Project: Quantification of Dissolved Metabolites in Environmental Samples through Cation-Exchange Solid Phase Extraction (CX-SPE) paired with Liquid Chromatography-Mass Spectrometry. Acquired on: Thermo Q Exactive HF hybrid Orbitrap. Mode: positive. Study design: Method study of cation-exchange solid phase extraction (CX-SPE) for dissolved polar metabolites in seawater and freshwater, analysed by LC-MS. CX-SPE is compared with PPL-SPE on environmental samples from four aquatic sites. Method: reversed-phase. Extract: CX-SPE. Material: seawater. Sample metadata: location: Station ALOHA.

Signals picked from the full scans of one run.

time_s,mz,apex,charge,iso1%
496,233.154,1.1e5,-,-
496,343.154,8.1e4,-,-
496,331.154,1.4e5,-,-
496,235.169,1.1e5,-,-
497,223.112,1.3e5,-,-
498,209.096,2.6e5,-,-
498,319.133,2.5e5,1,27
498,316.155,1.4e5,-,-
499,272.128,1.3e5,-,-
499,300.160,1.3e5,-,-
499,231.102,1.2e5,-,-
499,241.162,9.5e4,-,-
499,310.238,2.2e5,1,19
499,188.055,1.7e5,-,-
500,189.091,2.4e5,-,-
500,208.568,1.6e5,-,-
500,261.112,1.8e5,-,-
500,243.102,1.1e5,-,-
501,124.041,1.2e5,-,-
501,251.147,9.8e4,-,-
501,460.195,8.2e4,-,-
501,281.117,1.7e5,-,-
501,243.138,1.2e5,-,-
502,250.123,9.7e4,-,-
502,257.168,1.1e5,-,-
502,275.164,2.9e5,1,19
502,124.041,1.3e5,-,-
503,440.153,3.2e5,1,29
503,423.126,1.6e5,-,-
503,420.166,1.2e5,-,-
503,188.563,4.6e5,-,-
503,392.134,2.5e5,1,18
503,247.097,9.7e4,-,-
503,397.090,9.6e4,-,-
503,299.143,2.1e5,-,-
503,278.175,1.0e5,-,-
504,201.570,9.6e4,-,-
504,302.119,8.2e4,-,-
504,261.092,1.7e5,-,-
504,208.558,1.7e5,2,31
